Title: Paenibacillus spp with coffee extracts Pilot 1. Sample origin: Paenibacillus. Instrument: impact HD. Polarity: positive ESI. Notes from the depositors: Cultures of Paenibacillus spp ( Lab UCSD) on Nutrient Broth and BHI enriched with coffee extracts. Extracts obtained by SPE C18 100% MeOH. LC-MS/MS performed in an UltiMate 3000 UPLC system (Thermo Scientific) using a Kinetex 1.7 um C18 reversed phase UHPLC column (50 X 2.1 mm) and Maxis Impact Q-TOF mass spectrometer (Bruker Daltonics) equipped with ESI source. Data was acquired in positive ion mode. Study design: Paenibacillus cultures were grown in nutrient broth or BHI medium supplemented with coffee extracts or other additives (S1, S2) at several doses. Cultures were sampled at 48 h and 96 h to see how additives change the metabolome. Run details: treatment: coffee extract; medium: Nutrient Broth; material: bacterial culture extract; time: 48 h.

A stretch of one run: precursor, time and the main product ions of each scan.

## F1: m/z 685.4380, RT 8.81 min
685.4376 100

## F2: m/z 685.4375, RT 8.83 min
685.4370 100

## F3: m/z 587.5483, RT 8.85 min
90.9467 3
104.9646 5
175.0152 4
176.0467 4
176.9921 3
519.2588 33
520.2624 13
521.2645 3
585.5301 20
587.5466 100

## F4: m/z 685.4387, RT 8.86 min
685.4382 100

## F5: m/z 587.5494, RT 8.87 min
104.9636 7
134.9778 3
172.9582 8
176.0474 4
186.9779 4
519.2595 41
520.2631 12
521.2698 3
585.5364 22
587.5484 100

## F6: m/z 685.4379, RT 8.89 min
685.4374 100

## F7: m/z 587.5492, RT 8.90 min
104.9642 8
172.9576 4
175.0145 4
176.0481 4
186.9758 5
514.4547 4
519.2575 44
520.2654 10
585.5302 14
587.5464 100

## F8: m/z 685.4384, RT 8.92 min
685.4382 100

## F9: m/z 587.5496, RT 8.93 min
90.9449 2
104.9643 5
172.9562 3
176.0473 5
186.9748 4
519.2593 43
520.2637 11
585.3425 2
585.5306 9
587.5485 100

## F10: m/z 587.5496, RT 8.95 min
90.9478 2
104.9650 5
175.0144 4
176.0491 3
184.9603 2
519.2592 41
520.2638 14
521.2655 3
585.5325 15
587.5479 100

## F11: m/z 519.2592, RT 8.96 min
95.0587 3
104.9643 6
123.0908 17
172.9593 4
378.3356 4
444.3833 7
446.3921 4
517.3643 7
517.4692 11
519.2599 100

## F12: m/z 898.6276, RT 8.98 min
172.9587 12
186.9755 11
254.9681 14
435.2747 9
493.6580 11
532.0270 10
532.3539 11
884.1166 27
884.3663 12
898.6279 100

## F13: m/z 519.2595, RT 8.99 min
104.9641 7
123.0908 12
166.9876 4
172.9582 3
186.9763 3
444.3771 6
445.3834 4
517.3684 5
517.4655 7
519.2577 100

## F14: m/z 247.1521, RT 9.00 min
83.0289 5
107.0322 18
124.0612 100
125.0636 6
148.0636 25
149.0729 5
165.0924 6
166.0950 7

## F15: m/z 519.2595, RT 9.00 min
90.9474 4
104.9638 10
123.0911 14
378.3255 4
444.3755 11
445.3815 4
446.3919 6
517.3782 4
517.4750 12
519.2614 100

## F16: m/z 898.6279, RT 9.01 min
172.9588 12
214.9484 7
240.9522 19
254.9680 15
493.3259 8
554.3749 9
860.9968 7
884.1187 7
884.3544 15
898.6277 100

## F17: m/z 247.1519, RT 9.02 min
107.0328 5
124.0610 100
125.0640 5
148.0632 24
165.0925 13

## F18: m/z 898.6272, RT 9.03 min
172.9566 14
240.9523 23
454.9588 11
473.9759 10
590.0604 9
670.4551 9
883.6220 14
883.8632 15
884.3576 17
898.6269 100

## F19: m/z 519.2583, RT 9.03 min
104.9649 5
123.0917 14
172.9594 5
176.0434 3
378.3302 3
444.3741 6
445.3835 4
517.3618 4
517.4665 13
519.2586 100

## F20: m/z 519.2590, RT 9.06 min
104.9631 5
123.0907 10
162.0304 3
172.9584 4
176.0449 6
378.3365 3
444.3767 9
445.3838 3
517.4651 11
519.2588 100

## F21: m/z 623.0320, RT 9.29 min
331.9441 14
393.9651 21
413.9688 18
415.9657 12
455.9818 20
475.9874 21
477.9850 36
540.0045 100
558.0163 29
623.0323 69

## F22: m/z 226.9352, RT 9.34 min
64.9437 7
90.9467 100
107.0348 10
124.0602 16
148.0670 5
149.0574 7
172.0643 5

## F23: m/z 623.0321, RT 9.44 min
331.9433 13
393.9632 24
413.9705 16
415.9665 13
455.9829 19
475.9898 20
477.9845 38
540.0035 100
558.0132 32
623.0315 74

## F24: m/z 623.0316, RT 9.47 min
331.9445 12
393.9626 19
413.9710 16
415.9655 14
455.9825 19
475.9896 23
477.9852 41
540.0034 100
558.0150 31
623.0305 73

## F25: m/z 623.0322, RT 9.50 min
331.9441 12
393.9628 20
413.9703 15
415.9657 16
455.9810 18
475.9895 22
477.9850 38
540.0031 100
558.0144 32
623.0312 71

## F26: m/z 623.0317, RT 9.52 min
331.9436 14
393.9633 22
413.9708 15
415.9655 13
455.9820 19
475.9890 22
477.9845 35
540.0035 100
558.0148 30
623.0318 77

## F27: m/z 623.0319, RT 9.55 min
331.9435 12
393.9635 20
413.9703 13
415.9659 12
455.9821 18
475.9900 18
477.9849 38
540.0038 100
558.0154 31
623.0312 76

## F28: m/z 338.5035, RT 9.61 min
70.0317 21
98.9461 63
110.0434 91
116.9594 28
129.0771 34
147.0879 19
244.1497 39
256.9498 29
274.9615 52
292.9724 100

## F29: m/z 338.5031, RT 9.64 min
70.0320 28
84.0493 25
98.9463 35
110.0435 100
129.0764 29
147.0893 23
244.1504 35
256.9498 37
274.9619 54
292.9732 77

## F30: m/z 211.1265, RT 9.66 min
70.0319 59
83.0286 20
93.0149 26
98.0299 51
110.0442 100
114.0630 28
138.1044 59
154.0503 71
183.1292 19
211.1259 38

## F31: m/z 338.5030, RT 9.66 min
70.0312 25
84.0497 19
98.9462 42
110.0436 100
129.0775 30
147.0896 21
244.1504 41
256.9503 34
274.9625 27
292.9741 57

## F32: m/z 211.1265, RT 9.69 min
70.0315 35
83.0297 15
93.0149 22
98.0305 36
110.0432 100
114.0645 17
138.1032 37
154.0520 40
183.1302 15
211.1256 30

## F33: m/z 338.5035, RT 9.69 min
70.0317 19
84.0491 20
98.9467 30
110.0436 100
116.9595 18
129.0770 24
244.1502 26
256.9496 14
274.9620 28
292.9746 45

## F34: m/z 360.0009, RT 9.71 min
84.0492 11
98.9465 19
110.0438 18
129.0764 16
214.9378 14
234.9442 11
252.9539 12
256.9504 28
274.9615 60
292.9731 100

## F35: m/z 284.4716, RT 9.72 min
70.0320 14
110.0439 100
156.0541 48
162.0808 13
169.0772 13
185.0825 11
207.1054 11
211.1010 53
228.1290 15
235.1041 22

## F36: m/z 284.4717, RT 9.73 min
70.0326 17
98.9461 11
110.0436 100
111.0468 8
156.0544 44
166.0399 9
207.1051 15
211.1013 55
228.1318 8
235.1038 24

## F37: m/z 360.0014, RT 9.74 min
70.0322 14
84.0498 23
98.9455 16
110.0434 37
116.0424 13
252.9562 12
256.9498 43
274.9621 58
292.9736 100
317.0510 14

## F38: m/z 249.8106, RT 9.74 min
70.0315 47
84.0505 25
98.9470 28
110.0432 100
112.0592 28
129.0771 28
130.9771 34
148.9901 35
176.0977 28
231.1080 51

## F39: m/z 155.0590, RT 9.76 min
70.0322 24
70.9245 16
72.9040 100
82.0331 28
90.9169 45
100.9145 18
127.0625 15
132.9336 36
150.9460 38
155.0575 35

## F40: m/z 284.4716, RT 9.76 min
70.0316 11
110.0434 100
138.0419 7
156.0540 34
207.1064 7
211.1011 48
217.0911 7
228.1286 11
231.1091 7
235.1026 24

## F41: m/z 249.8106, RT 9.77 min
70.0317 42
84.0497 21
110.0438 100
112.0591 16
124.0605 16
129.0763 28
130.9770 25
148.9883 36
176.0972 16
231.1068 48

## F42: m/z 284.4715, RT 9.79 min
70.0319 15
110.0438 100
111.0469 9
156.0544 42
162.0802 12
185.0835 10
211.1015 59
228.1289 11
235.1029 28
253.1161 9

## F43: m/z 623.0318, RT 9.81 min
331.9434 12
393.9634 26
413.9701 16
415.9662 14
455.9820 21
475.9898 24
477.9851 38
540.0040 100
558.0144 32
623.0312 75

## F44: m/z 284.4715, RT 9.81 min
70.0317 11
110.0435 100
156.0545 37
162.0802 9
169.0761 7
207.1053 7
211.1008 38
217.0917 7
228.1298 9
235.1021 22

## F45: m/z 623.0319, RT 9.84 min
331.9438 14
393.9636 23
413.9708 16
415.9670 15
455.9832 22
475.9895 25
477.9851 40
540.0036 100
558.0146 31
623.0311 72

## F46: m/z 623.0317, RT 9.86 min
331.9442 13
393.9630 24
413.9716 15
415.9670 14
455.9825 20
475.9892 23
477.9850 36
540.0035 100
558.0148 34
623.0313 75

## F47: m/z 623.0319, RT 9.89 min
331.9442 16
393.9637 27
413.9697 17
415.9660 14
455.9829 23
475.9897 25
477.9854 37
540.0035 100
558.0141 36
623.0311 74

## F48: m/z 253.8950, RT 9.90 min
70.0314 23
84.0501 27
98.9463 22
110.0438 100
132.9337 27
150.9448 28
155.9521 15
156.0540 44
173.9632 23
231.1081 17

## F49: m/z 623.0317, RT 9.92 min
331.9448 13
393.9639 25
413.9703 15
415.9666 14
455.9826 21
475.9895 23
477.9849 39
540.0035 100
558.0151 34
623.0319 74

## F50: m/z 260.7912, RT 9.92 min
98.9460 100
110.0430 58
116.9594 44
134.9720 27
156.0541 27
162.0810 10
195.0011 10
195.0683 11
207.1031 10
235.1020 20

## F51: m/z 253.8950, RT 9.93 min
70.0315 22
84.0501 41
110.0435 100
129.0770 23
132.9337 40
150.9466 22
155.9504 35
156.0536 53
173.9642 27
231.1073 25

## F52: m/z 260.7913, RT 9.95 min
98.9464 100
110.0437 61
116.9592 45
134.9706 18
152.9839 12
156.0551 26
158.9742 10
162.0821 9
176.9876 9
235.1023 14

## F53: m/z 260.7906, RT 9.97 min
70.0319 10
83.0287 8
95.0315 11
98.9460 100
110.0437 66
116.9586 32
134.9732 14
156.0526 26
176.9871 10
235.1042 14

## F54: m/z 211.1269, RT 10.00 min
70.0320 94
83.0295 21
86.0647 21
98.0315 49
110.0432 79
114.0646 33
138.1033 77
154.0508 100
183.1292 24
211.1269 87
